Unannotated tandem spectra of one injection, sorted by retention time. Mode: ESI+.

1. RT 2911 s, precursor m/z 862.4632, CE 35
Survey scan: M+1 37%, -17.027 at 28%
* 791.737 -> 100
* 752.159 -> 64
* 669.625 -> 49
* 755.452 -> 48
* 846.556 -> 42
* 855.047 -> 22
* 507.502 -> 15

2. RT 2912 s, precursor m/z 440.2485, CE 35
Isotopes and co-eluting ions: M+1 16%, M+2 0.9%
* 294.891 -> 100
* 258.966 -> 40
* 295.900 -> 40
* 259.935 -> 21
* 276.920 -> 13
* 312.770 -> 10
* 422.970 -> 9
* 404.742 -> 8
* 216.897 -> 8
* 240.855 -> 8
* 272.943 -> 7
* 243.002 -> 7
* 278.029 -> 7
* 274.032 -> 6

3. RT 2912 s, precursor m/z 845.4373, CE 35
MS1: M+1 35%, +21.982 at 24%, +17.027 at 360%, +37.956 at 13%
* 813.928 -> 100
* 827.122 -> 84
* 759.138 -> 80
* 503.279 -> 71
* 730.517 -> 71
* 822.229 -> 59
* 787.563 -> 55
* 664.574 -> 54
* 289.224 -> 41
* 485.188 -> 27
* 665.359 -> 27
* 801.456 -> 23
* 596.247 -> 17
* 786.162 -> 14

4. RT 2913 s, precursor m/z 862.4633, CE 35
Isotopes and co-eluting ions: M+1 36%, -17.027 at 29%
* 772.430 -> 100
* 651.185 -> 47
* 827.476 -> 45
* 820.616 -> 16
* 710.786 -> 15
* 724.389 -> 10
* 752.468 -> 10
* 720.033 -> 8

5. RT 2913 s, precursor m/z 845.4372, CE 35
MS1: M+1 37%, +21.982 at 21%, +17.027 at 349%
* 826.884 -> 100
* 255.259 -> 49
* 775.674 -> 34
* 647.317 -> 29
* 309.064 -> 27
* 827.503 -> 22
* 399.257 -> 17
* 618.755 -> 17
* 383.227 -> 15
* 642.174 -> 14
* 611.384 -> 14
* 459.670 -> 13
* 622.721 -> 9
* 808.474 -> 9

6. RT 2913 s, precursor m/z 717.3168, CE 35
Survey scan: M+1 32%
* 673.575 -> 100
* 699.028 -> 84
* 469.514 -> 60
* 706.140 -> 56
* 560.603 -> 40
* 634.878 -> 36
* 602.387 -> 30
* 680.886 -> 27
* 576.396 -> 27
* 652.764 -> 23
* 605.193 -> 23
* 314.962 -> 23
* 658.008 -> 22
* 665.735 -> 21

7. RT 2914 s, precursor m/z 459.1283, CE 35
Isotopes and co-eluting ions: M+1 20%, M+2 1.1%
* 255.098 -> 100
* 256.110 -> 15

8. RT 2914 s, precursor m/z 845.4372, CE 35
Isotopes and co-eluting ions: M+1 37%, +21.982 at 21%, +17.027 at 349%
* 829.280 -> 100
* 814.309 -> 65
* 552.591 -> 35
* 803.333 -> 30
* 568.219 -> 25
* 827.860 -> 21
* 789.576 -> 12
* 599.437 -> 12
* 525.702 -> 11
* 784.398 -> 11
* 802.411 -> 8
* 326.167 -> 6

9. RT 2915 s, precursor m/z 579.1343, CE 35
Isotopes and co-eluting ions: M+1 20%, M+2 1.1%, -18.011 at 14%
* 561.125 -> 100
* 207.180 -> 63
* 560.041 -> 49
* 367.301 -> 41
* 384.920 -> 40
* 330.980 -> 31
* 340.241 -> 29
* 542.299 -> 28
* 550.439 -> 28
* 176.996 -> 20
* 452.134 -> 20
* 417.338 -> 18
* 519.085 -> 17
* 442.178 -> 17

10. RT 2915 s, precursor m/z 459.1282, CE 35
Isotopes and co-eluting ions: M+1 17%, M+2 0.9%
* 255.088 -> 100
* 256.102 -> 12

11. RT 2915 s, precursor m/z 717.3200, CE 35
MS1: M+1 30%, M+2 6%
* 673.540 -> 100
* 587.637 -> 24
* 505.507 -> 22
* 417.704 -> 16
* 519.118 -> 16
* 705.383 -> 15
* 316.762 -> 13
* 475.402 -> 12
* 469.495 -> 11
* 684.220 -> 11
* 492.407 -> 11
* 640.753 -> 10
* 502.085 -> 10
* 566.420 -> 9

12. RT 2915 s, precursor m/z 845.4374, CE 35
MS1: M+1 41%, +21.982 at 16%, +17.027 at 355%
* 828.331 -> 100
* 762.634 -> 53
* 810.492 -> 48
* 814.264 -> 34
* 829.085 -> 25
* 809.828 -> 15
* 255.118 -> 12
* 310.067 -> 10
* 556.059 -> 7

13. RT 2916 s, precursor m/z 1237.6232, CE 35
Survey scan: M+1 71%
* 1085.799 -> 100
* 1077.768 -> 28
* 796.101 -> 28
* 837.512 -> 25
* 1188.414 -> 16

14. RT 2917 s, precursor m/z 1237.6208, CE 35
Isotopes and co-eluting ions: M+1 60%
* 1092.794 -> 100
* 1221.146 -> 33
* 1185.116 -> 25
* 1164.073 -> 22
* 1013.388 -> 18
* 988.959 -> 16
* 969.349 -> 14
* 653.279 -> 13
* 1188.336 -> 10
* 1103.215 -> 7
* 771.460 -> 7
* 667.378 -> 6

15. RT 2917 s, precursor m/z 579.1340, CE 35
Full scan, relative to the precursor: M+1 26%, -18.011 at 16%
* 561.061 -> 100
* 543.123 -> 23
* 519.473 -> 21
* 547.053 -> 21
* 410.414 -> 18
* 181.137 -> 18
* 314.115 -> 15
* 331.204 -> 13
* 560.102 -> 13
* 276.308 -> 11
* 368.081 -> 11
* 214.984 -> 11
* 288.703 -> 10
* 385.253 -> 10

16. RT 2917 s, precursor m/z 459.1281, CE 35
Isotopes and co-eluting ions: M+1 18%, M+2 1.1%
* 255.091 -> 100
* 256.077 -> 19

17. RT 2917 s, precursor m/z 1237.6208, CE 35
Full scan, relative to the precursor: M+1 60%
* 792.417 -> 100
* 1236.044 -> 62
* 1090.088 -> 53
* 778.342 -> 38

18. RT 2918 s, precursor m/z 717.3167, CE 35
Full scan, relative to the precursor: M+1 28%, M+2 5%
* 673.465 -> 100
* 678.971 -> 42
* 706.726 -> 41
* 698.498 -> 30
* 505.775 -> 21
* 707.546 -> 21
* 649.380 -> 19
* 613.421 -> 17
* 347.025 -> 17
* 700.399 -> 16
* 648.652 -> 16
* 584.775 -> 15
* 672.037 -> 14
* 483.391 -> 14

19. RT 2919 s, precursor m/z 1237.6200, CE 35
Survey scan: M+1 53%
* 385.342 -> 100
* 933.280 -> 99
* 657.575 -> 57
* 1164.635 -> 43
* 1201.890 -> 37
* 597.434 -> 33
* 808.471 -> 18

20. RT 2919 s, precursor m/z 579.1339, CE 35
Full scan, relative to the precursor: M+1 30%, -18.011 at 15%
* 560.907 -> 100
* 177.004 -> 22
* 207.123 -> 22
* 543.173 -> 20
* 402.376 -> 19
* 414.220 -> 18
* 442.852 -> 17
* 367.127 -> 16
* 465.395 -> 15
* 479.089 -> 14
* 391.289 -> 12
* 477.203 -> 11
* 410.363 -> 11
* 392.461 -> 10

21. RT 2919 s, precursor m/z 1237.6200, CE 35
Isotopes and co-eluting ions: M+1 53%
* 1205.801 -> 100
* 384.750 -> 34
* 1206.588 -> 25

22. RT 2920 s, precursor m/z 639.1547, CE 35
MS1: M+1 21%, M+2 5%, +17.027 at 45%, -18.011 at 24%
* 607.336 -> 100
* 482.239 -> 16
* 621.286 -> 11
* 541.125 -> 5
* 579.120 -> 4
* 571.192 -> 4
* 603.061 -> 4
* 468.071 -> 3

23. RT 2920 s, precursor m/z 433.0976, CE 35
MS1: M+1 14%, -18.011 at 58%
* 271.179 -> 100
* 415.402 -> 8
* 369.002 -> 5
* 414.463 -> 3

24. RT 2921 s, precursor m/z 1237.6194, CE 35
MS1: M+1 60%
* 1012.432 -> 100
* 1011.333 -> 80
* 669.370 -> 69
* 1174.938 -> 62
* 1121.354 -> 52
* 447.218 -> 50
* 789.510 -> 34

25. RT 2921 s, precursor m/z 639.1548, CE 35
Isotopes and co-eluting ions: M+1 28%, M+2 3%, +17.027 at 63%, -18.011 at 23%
* 607.264 -> 100
* 482.312 -> 20
* 571.174 -> 7
* 620.691 -> 6
* 541.216 -> 5
* 579.321 -> 5
* 621.319 -> 5
* 589.206 -> 5

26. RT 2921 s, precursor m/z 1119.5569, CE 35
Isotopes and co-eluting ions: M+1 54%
* 1101.093 -> 100
* 1076.745 -> 92
* 969.999 -> 66
* 1107.399 -> 54
* 1058.724 -> 37
* 970.603 -> 37
* 1064.078 -> 30
* 884.831 -> 28
* 807.538 -> 27
* 481.077 -> 23
* 1100.438 -> 19
* 913.462 -> 19
* 991.118 -> 16
* 1075.623 -> 10

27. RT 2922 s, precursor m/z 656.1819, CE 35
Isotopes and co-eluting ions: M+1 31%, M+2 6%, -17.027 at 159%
* 637.740 -> 100
* 623.327 -> 75
* 207.214 -> 64
* 621.124 -> 53
* 593.438 -> 48
* 487.433 -> 45
* 632.999 -> 40
* 613.594 -> 39
* 498.763 -> 30
* 515.112 -> 30
* 638.623 -> 26
* 493.403 -> 23
* 486.481 -> 22
* 629.635 -> 19

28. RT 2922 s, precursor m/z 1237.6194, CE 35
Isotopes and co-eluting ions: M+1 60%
* 1058.166 -> 100
* 522.658 -> 28
* 1040.931 -> 23
* 784.683 -> 20
* 1113.396 -> 15
* 649.202 -> 14
* 1080.574 -> 13
* 1217.196 -> 12
* 1134.118 -> 11

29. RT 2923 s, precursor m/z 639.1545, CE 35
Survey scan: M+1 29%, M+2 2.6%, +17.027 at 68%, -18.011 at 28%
* 607.287 -> 100
* 482.257 -> 23
* 621.450 -> 6
* 589.304 -> 6
* 541.216 -> 4
* 620.623 -> 4
* 571.370 -> 3
* 603.204 -> 3

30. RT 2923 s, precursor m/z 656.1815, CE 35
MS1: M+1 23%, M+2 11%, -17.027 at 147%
* 638.469 -> 100
* 620.898 -> 75
* 583.878 -> 58
* 581.350 -> 48
* 567.534 -> 48
* 606.768 -> 37
* 489.216 -> 37
* 556.942 -> 34
* 595.656 -> 30
* 498.299 -> 28
* 466.483 -> 27
* 207.190 -> 27
* 361.257 -> 25
* 486.231 -> 23

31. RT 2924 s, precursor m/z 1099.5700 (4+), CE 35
* 1351.878 -> 100
* 1351.170 -> 56
* 1302.386 -> 54
* 1066.435 -> 36
* 1014.046 -> 19
* 1345.497 -> 16
* 972.530 -> 15
* 1303.099 -> 15
* 1220.569 -> 15
* 1059.301 -> 15
* 1342.305 -> 14
* 1269.524 -> 14
* 1284.689 -> 13
* 1491.944 -> 13

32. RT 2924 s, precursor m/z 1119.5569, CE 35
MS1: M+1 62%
* 974.772 -> 100
* 970.462 -> 82
* 998.025 -> 75
* 1070.158 -> 41
* 1100.006 -> 24
* 1069.524 -> 20
* 1101.703 -> 12
* 615.425 -> 11
* 981.322 -> 10
* 813.344 -> 9
* 703.421 -> 8

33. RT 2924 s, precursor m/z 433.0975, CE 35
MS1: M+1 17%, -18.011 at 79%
* 271.083 -> 100
* 351.149 -> 3

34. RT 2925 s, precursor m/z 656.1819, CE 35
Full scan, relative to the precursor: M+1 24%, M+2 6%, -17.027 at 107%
* 638.297 -> 100
* 637.351 -> 69
* 206.981 -> 59
* 566.749 -> 57
* 638.987 -> 45
* 611.308 -> 41
* 544.273 -> 38
* 605.407 -> 31
* 346.089 -> 31
* 428.500 -> 29
* 620.649 -> 26
* 355.925 -> 24
* 562.332 -> 22
* 487.349 -> 19

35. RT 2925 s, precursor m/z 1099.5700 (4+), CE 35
* 1351.543 -> 100
* 1302.465 -> 41
* 1066.689 -> 29
* 1960.271 -> 23
* 1973.363 -> 19
* 1013.883 -> 19
* 923.528 -> 16
* 1284.354 -> 16
* 1240.437 -> 13
* 1997.165 -> 12
* 1926.673 -> 11
* 1176.074 -> 11
* 1059.252 -> 10
* 1985.549 -> 10

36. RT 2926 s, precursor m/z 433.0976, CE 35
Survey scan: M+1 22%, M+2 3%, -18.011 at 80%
* 271.073 -> 100

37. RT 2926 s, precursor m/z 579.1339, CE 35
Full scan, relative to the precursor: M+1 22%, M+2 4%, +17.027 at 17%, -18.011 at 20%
* 505.255 -> 100
* 561.475 -> 59
* 524.655 -> 46
* 563.510 -> 37
* 177.060 -> 34
* 548.121 -> 32
* 316.152 -> 30
* 562.208 -> 26
* 417.067 -> 25
* 207.049 -> 23
* 314.977 -> 22
* 317.362 -> 21
* 523.037 -> 19
* 536.916 -> 19

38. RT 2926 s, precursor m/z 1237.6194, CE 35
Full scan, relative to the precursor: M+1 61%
* 1034.920 -> 100
* 1035.716 -> 34
* 385.835 -> 33
* 415.057 -> 30
* 1121.574 -> 29
* 1093.410 -> 27
* 946.897 -> 21
* 1123.064 -> 21

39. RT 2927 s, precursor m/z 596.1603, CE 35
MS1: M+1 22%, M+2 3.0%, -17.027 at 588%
* 549.073 -> 100
* 576.939 -> 99
* 558.667 -> 80
* 550.313 -> 79
* 579.225 -> 64
* 587.163 -> 44
* 385.397 -> 37
* 515.295 -> 34
* 531.991 -> 33
* 578.214 -> 33
* 552.216 -> 23
* 367.385 -> 17
* 402.772 -> 13
* 362.976 -> 13

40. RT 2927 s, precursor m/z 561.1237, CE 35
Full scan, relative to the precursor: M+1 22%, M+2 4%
* 177.029 -> 100
* 255.020 -> 11
* 542.174 -> 8
* 413.118 -> 7
* 516.163 -> 7
* 431.383 -> 7
* 500.821 -> 5
* 517.277 -> 4
* 393.172 -> 4
* 524.118 -> 3
* 515.193 -> 3
* 543.308 -> 3

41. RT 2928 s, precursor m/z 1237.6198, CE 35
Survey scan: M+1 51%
* 995.086 -> 100
* 1004.538 -> 61
* 1173.584 -> 49
* 869.516 -> 45
* 1143.670 -> 22
* 1209.223 -> 14
* 1130.222 -> 13
* 601.530 -> 12
* 1097.097 -> 9
* 566.360 -> 9

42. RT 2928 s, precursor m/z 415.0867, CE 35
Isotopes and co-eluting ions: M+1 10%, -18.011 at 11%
* 181.062 -> 100
* 153.002 -> 3

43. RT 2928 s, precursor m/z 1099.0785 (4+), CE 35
* 1351.407 -> 100
* 1352.109 -> 92
* 1302.574 -> 47
* 1998.030 -> 44
* 1013.955 -> 38
* 1066.573 -> 30
* 1038.379 -> 23
* 1995.957 -> 22
* 1070.345 -> 20
* 1296.375 -> 19
* 1345.738 -> 18
* 1181.818 -> 17
* 1240.515 -> 17
* 1055.275 -> 15

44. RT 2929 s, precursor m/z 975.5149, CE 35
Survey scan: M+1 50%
* 950.281 -> 100
* 900.717 -> 70
* 958.586 -> 61
* 957.719 -> 57
* 962.281 -> 54
* 615.366 -> 53
* 919.789 -> 52
* 940.164 -> 50
* 947.090 -> 47
* 942.489 -> 40
* 960.928 -> 40
* 935.532 -> 39
* 914.497 -> 34
* 955.791 -> 32

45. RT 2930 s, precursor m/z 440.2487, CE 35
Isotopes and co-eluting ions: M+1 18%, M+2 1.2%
* 294.880 -> 100
* 258.934 -> 42
* 276.868 -> 19
* 243.124 -> 12
* 241.070 -> 10
* 273.000 -> 10
* 162.802 -> 8
* 225.202 -> 6
* 217.089 -> 5
* 312.862 -> 4
* 404.715 -> 4
* 222.863 -> 4
* 144.969 -> 3

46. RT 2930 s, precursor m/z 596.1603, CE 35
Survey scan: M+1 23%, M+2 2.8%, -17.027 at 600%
* 572.408 -> 100
* 577.339 -> 92
* 536.125 -> 64
* 560.150 -> 62
* 405.253 -> 53
* 550.716 -> 43
* 576.313 -> 39
* 477.495 -> 30
* 347.074 -> 29
* 484.911 -> 28
* 207.951 -> 28
* 578.191 -> 27
* 415.164 -> 27
* 535.167 -> 26

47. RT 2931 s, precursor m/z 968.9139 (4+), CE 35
* 1201.139 -> 100
* 923.197 -> 38
* 944.768 -> 32
* 1258.915 -> 23
* 1195.513 -> 18
* 1202.059 -> 17
* 958.166 -> 16
* 1191.752 -> 15
* 1268.285 -> 13
* 1992.942 -> 12
* 918.705 -> 12
* 939.450 -> 12
* 1259.786 -> 12
* 951.125 -> 10

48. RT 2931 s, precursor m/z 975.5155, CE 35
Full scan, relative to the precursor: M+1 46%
* 959.802 -> 100
* 632.933 -> 39
* 813.376 -> 37
* 439.340 -> 27
* 579.142 -> 25
* 421.357 -> 23
* 800.521 -> 23
* 954.714 -> 18
* 833.958 -> 16
* 636.889 -> 14
* 963.517 -> 14
* 619.097 -> 12
* 943.028 -> 12
* 812.331 -> 11

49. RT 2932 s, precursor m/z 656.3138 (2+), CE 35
* 638.657 -> 100
* 637.823 -> 77
* 674.636 -> 65
* 621.073 -> 65
* 590.458 -> 61
* 886.435 -> 45
* 207.017 -> 44
* 740.820 -> 42
* 723.376 -> 38
* 925.298 -> 35
* 645.981 -> 32
* 620.315 -> 32
* 414.795 -> 27
* 441.064 -> 24

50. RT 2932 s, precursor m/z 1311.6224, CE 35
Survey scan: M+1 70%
* 1283.436 -> 100
* 1296.681 -> 72
* 1146.527 -> 62
* 1252.237 -> 61
* 975.303 -> 60
* 1230.002 -> 46
* 1232.322 -> 38
* 1271.074 -> 38
* 1229.076 -> 35
* 1293.372 -> 32
* 1262.335 -> 30
* 1083.599 -> 27
* 1249.896 -> 26
* 897.572 -> 23

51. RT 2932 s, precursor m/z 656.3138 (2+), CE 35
* 638.276 -> 100
* 620.864 -> 54
* 415.059 -> 23
* 639.202 -> 18
* 207.133 -> 15
* 378.919 -> 13
* 624.198 -> 13
* 631.157 -> 12
* 499.080 -> 11
* 369.915 -> 9
* 975.356 -> 9
* 486.000 -> 9
* 627.431 -> 8
* 440.873 -> 8

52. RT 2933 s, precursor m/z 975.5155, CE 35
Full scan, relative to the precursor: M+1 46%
* 964.966 -> 100
* 615.361 -> 70
* 947.723 -> 62
* 959.681 -> 57
* 922.870 -> 55
* 951.857 -> 54
* 923.844 -> 39
* 902.703 -> 36
* 950.098 -> 36
* 813.252 -> 35
* 439.353 -> 35
* 616.456 -> 33
* 833.163 -> 33
* 457.462 -> 32

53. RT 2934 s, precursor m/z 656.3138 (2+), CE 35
* 637.996 -> 100
* 207.071 -> 36
* 762.829 -> 28
* 631.386 -> 25
* 1029.356 -> 24
* 441.069 -> 23
* 790.226 -> 23
* 797.487 -> 21
* 620.545 -> 18
* 621.233 -> 16
* 638.880 -> 16
* 497.325 -> 16
* 619.707 -> 15
* 755.919 -> 15

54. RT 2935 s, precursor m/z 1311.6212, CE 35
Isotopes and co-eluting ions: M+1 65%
* 1293.753 -> 100
* 1273.653 -> 49
* 1185.501 -> 49
* 1044.118 -> 36
* 1214.507 -> 35
* 1167.464 -> 27
* 1113.535 -> 27
* 1179.600 -> 26
* 689.391 -> 15
* 941.098 -> 14
* 1123.964 -> 13
* 396.713 -> 10
* 899.269 -> 10
* 1275.729 -> 8

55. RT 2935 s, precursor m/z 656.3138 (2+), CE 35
* 621.024 -> 100
* 637.893 -> 96
* 638.788 -> 63
* 414.909 -> 47
* 568.520 -> 30
* 746.020 -> 29
* 485.206 -> 24
* 975.319 -> 23
* 207.067 -> 20
* 1132.471 -> 17
* 432.916 -> 16
* 397.095 -> 16
* 578.433 -> 15
* 611.737 -> 12

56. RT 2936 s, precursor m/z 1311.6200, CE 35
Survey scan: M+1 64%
* 1185.601 -> 100
* 1211.021 -> 48
* 1181.278 -> 40
* 1205.805 -> 37
* 1296.421 -> 28
* 1262.699 -> 24
* 1288.980 -> 23
* 1167.769 -> 21
* 1057.709 -> 18
* 1297.028 -> 16
* 925.403 -> 16
* 1133.366 -> 13
* 1179.667 -> 13
* 879.539 -> 10

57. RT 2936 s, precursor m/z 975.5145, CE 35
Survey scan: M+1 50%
* 615.286 -> 100
* 457.215 -> 49
* 632.997 -> 36
* 439.334 -> 29
* 597.214 -> 24
* 813.178 -> 21
* 421.370 -> 17
* 924.167 -> 13
* 945.966 -> 13
* 950.767 -> 10
* 616.504 -> 8
* 965.237 -> 8
* 795.044 -> 8
* 819.188 -> 8

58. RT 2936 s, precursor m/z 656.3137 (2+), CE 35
* 638.490 -> 100
* 207.020 -> 55
* 620.974 -> 48
* 415.039 -> 26
* 620.312 -> 20
* 432.734 -> 17
* 975.182 -> 17
* 868.122 -> 16
* 514.922 -> 15
* 441.348 -> 10
* 615.988 -> 9
* 953.567 -> 9
* 639.356 -> 9
* 640.950 -> 8

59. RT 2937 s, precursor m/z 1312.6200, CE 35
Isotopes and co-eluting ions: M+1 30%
* 1038.431 -> 100
* 869.063 -> 61
* 1123.419 -> 58
* 1285.975 -> 58
* 1087.538 -> 40
* 930.195 -> 33
* 1292.460 -> 28
* 1041.379 -> 27
* 1126.185 -> 18
* 406.952 -> 16
* 1280.335 -> 15
* 1078.616 -> 13
* 1185.905 -> 13
* 1088.602 -> 11

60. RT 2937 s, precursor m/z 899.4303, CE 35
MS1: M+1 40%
* 750.329 -> 100
* 768.252 -> 55
* 881.289 -> 27
* 582.320 -> 12
* 749.719 -> 12
* 564.282 -> 9
* 864.391 -> 8
* 740.279 -> 8
* 701.354 -> 7
* 882.453 -> 7
* 724.290 -> 4
* 719.399 -> 3

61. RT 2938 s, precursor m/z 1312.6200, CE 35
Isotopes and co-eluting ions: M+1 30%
* 1297.277 -> 100
* 1230.599 -> 87
* 1231.907 -> 80
* 1282.990 -> 72
* 1290.943 -> 59
* 1038.576 -> 55
* 1211.661 -> 51
* 1186.596 -> 43
* 822.184 -> 42
* 1180.881 -> 40
* 799.987 -> 31
* 1024.919 -> 23
* 1294.657 -> 20
* 925.270 -> 18

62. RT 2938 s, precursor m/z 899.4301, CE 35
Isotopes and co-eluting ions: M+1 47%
* 750.297 -> 100
* 768.369 -> 53
* 881.292 -> 23
* 582.307 -> 11
* 564.208 -> 8
* 724.263 -> 6
* 719.302 -> 5
* 701.372 -> 5
* 864.110 -> 5
* 740.255 -> 4
* 882.396 -> 3

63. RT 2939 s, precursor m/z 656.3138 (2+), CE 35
* 621.062 -> 100
* 613.260 -> 99
* 637.507 -> 98
* 407.197 -> 98
* 638.497 -> 74
* 594.404 -> 70
* 303.901 -> 69
* 940.678 -> 67
* 976.051 -> 67
* 623.346 -> 64
* 799.499 -> 61
* 390.993 -> 59
* 850.032 -> 59
* 458.945 -> 54

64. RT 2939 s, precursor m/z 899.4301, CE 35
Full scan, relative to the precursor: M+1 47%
* 751.271 -> 100
* 750.283 -> 67
* 769.208 -> 43
* 768.247 -> 40
* 882.326 -> 29
* 881.390 -> 15
* 582.206 -> 13
* 865.288 -> 11
* 583.354 -> 9
* 864.281 -> 9
* 564.488 -> 7
* 883.276 -> 6
* 723.168 -> 6
* 741.380 -> 5

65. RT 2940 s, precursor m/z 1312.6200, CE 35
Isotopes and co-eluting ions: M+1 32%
* 1231.077 -> 100
* 1226.050 -> 57
* 1186.828 -> 55
* 781.487 -> 44
* 1185.451 -> 37
* 1243.894 -> 28
* 1251.645 -> 25
* 1297.036 -> 24
* 1293.724 -> 21
* 930.301 -> 14
* 873.035 -> 7

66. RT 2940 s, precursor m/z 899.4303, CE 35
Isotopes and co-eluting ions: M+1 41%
* 750.228 -> 100
* 768.156 -> 56
* 881.323 -> 24
* 582.239 -> 10
* 564.250 -> 7
* 701.341 -> 6
* 864.290 -> 5
* 724.315 -> 4
* 722.031 -> 4
* 740.264 -> 4

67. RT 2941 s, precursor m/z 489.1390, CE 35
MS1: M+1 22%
* 285.075 -> 100

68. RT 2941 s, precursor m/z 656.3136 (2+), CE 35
* 732.966 -> 100
* 639.259 -> 80
* 555.300 -> 58
* 640.760 -> 50
* 919.178 -> 42
* 1107.179 -> 38
* 647.847 -> 38
* 559.314 -> 37
* 467.166 -> 36
* 621.227 -> 34
* 464.032 -> 28
* 565.171 -> 28
* 241.186 -> 27
* 441.177 -> 24

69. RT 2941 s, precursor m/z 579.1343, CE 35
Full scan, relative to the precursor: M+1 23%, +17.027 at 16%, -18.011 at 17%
* 272.180 -> 100
* 573.402 -> 94
* 207.156 -> 67
* 313.771 -> 57
* 462.285 -> 50
* 340.914 -> 50
* 398.218 -> 48
* 503.383 -> 44
* 375.069 -> 42
* 399.046 -> 41
* 273.132 -> 39
* 526.189 -> 36
* 511.798 -> 34
* 411.144 -> 32

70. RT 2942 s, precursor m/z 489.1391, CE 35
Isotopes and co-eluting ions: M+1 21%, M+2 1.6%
* 285.106 -> 100

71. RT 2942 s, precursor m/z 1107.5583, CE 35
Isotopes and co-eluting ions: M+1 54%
* 1091.692 -> 100
* 955.039 -> 53
* 1066.036 -> 31
* 670.933 -> 21
* 847.567 -> 10
* 1075.488 -> 10
* 1058.521 -> 10
* 1046.690 -> 9
* 727.383 -> 8
* 485.231 -> 7
* 772.946 -> 6
* 1047.814 -> 6
* 869.147 -> 4
* 1092.435 -> 4

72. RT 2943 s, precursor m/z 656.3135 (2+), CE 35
* 781.263 -> 100
* 346.433 -> 68
* 495.256 -> 44
* 604.260 -> 39
* 549.979 -> 32
* 362.264 -> 29
* 622.286 -> 27
* 208.252 -> 25
* 1132.603 -> 24
* 1087.785 -> 23
* 1125.634 -> 22
* 366.026 -> 21
* 871.750 -> 20
* 576.059 -> 20

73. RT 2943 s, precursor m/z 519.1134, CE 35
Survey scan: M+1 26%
* 271.086 -> 100
* 432.984 -> 11

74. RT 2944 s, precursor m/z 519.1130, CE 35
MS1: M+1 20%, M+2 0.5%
* 271.093 -> 100
* 433.027 -> 11

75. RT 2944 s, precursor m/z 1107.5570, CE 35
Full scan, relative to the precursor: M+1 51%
* 1029.323 -> 100
* 757.342 -> 79
* 443.426 -> 39
* 404.683 -> 29
* 359.152 -> 25
* 615.319 -> 24
* 813.024 -> 22
* 645.756 -> 20
* 712.556 -> 16
* 611.314 -> 15
* 1023.688 -> 13

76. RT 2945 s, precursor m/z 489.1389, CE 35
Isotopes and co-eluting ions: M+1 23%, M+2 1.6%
* 285.110 -> 100

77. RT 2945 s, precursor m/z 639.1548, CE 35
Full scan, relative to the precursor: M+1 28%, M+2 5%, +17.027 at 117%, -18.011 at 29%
* 620.880 -> 100
* 587.568 -> 83
* 483.972 -> 74
* 607.131 -> 64
* 603.416 -> 55
* 499.524 -> 49
* 549.041 -> 41
* 513.241 -> 38
* 511.012 -> 33
* 207.065 -> 31
* 596.833 -> 28
* 482.325 -> 28
* 310.229 -> 26
* 205.970 -> 24

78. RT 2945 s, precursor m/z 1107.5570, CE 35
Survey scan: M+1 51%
* 1075.327 -> 100
* 597.580 -> 95
* 969.014 -> 61
* 823.717 -> 38
* 1095.304 -> 34
* 945.335 -> 32
* 773.085 -> 29
* 1059.463 -> 27
* 755.080 -> 25
* 838.921 -> 21
* 1090.486 -> 20
* 614.926 -> 11
* 976.197 -> 7

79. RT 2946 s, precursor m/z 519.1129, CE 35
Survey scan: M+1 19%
* 271.071 -> 100
* 433.026 -> 11

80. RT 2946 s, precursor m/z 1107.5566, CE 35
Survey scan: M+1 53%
* 848.407 -> 100
* 1063.248 -> 91
* 439.270 -> 75
* 721.393 -> 52
* 993.805 -> 38
* 951.602 -> 34
* 315.810 -> 19
* 417.201 -> 17

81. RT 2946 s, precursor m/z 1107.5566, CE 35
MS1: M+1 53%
* 523.177 -> 100
* 1087.087 -> 85
* 777.320 -> 64
* 996.426 -> 57
* 1031.256 -> 56
* 1042.536 -> 42
* 1090.247 -> 37
* 879.328 -> 35
* 616.414 -> 18
* 633.212 -> 18
* 544.375 -> 15
* 676.670 -> 15

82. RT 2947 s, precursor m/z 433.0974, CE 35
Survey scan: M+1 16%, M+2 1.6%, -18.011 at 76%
* 271.088 -> 100
* 367.994 -> 3

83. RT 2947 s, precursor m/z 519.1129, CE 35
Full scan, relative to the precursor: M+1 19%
* 271.126 -> 100
* 272.084 -> 45
* 433.012 -> 10
* 434.120 -> 8

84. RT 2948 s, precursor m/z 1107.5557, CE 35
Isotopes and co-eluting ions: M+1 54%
* 1092.898 -> 100
* 955.964 -> 65
* 477.234 -> 16
* 694.878 -> 7
* 1040.902 -> 5
* 913.404 -> 5

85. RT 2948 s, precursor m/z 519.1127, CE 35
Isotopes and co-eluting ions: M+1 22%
* 271.071 -> 100
* 272.083 -> 18
* 433.029 -> 12

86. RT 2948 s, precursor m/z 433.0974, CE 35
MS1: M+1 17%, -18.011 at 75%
* 271.132 -> 100
* 415.296 -> 5

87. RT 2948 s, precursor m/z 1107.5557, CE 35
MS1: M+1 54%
* 1035.792 -> 100
* 861.009 -> 77
* 1090.946 -> 65
* 804.084 -> 57
* 901.023 -> 55
* 539.411 -> 42
* 1049.360 -> 40
* 600.789 -> 37
* 908.608 -> 32
* 858.917 -> 31
* 978.812 -> 30
* 924.652 -> 25
* 410.216 -> 23
* 618.213 -> 22

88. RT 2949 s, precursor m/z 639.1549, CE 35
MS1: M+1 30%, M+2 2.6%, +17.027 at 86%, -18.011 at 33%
* 607.321 -> 100
* 620.702 -> 71
* 598.559 -> 29
* 621.671 -> 27
* 450.013 -> 24
* 373.291 -> 20
* 589.147 -> 16
* 631.297 -> 15
* 579.041 -> 14
* 482.043 -> 13
* 557.744 -> 13
* 623.346 -> 11
* 279.217 -> 10
* 491.449 -> 10

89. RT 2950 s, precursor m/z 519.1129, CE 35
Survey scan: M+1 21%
* 271.129 -> 100
* 272.100 -> 13
* 433.037 -> 11

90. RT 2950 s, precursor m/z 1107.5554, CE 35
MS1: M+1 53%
* 1018.662 -> 100
* 1064.001 -> 77
* 381.348 -> 52
* 968.634 -> 38
* 1021.529 -> 24
* 616.487 -> 18
* 897.402 -> 16
* 421.236 -> 15
* 868.368 -> 14
* 843.671 -> 12
* 493.293 -> 6

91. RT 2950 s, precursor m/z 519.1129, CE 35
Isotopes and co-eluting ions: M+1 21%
* 273.079 -> 100
* 271.089 -> 96
* 272.092 -> 76
* 435.143 -> 25
* 434.173 -> 6
* 433.163 -> 4

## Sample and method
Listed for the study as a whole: food metagenome, blank sample
Acquired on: LTQ-FT (Thermo Fisher Scientific)
Sample: organism: food metagenome; food: Tofu
Study: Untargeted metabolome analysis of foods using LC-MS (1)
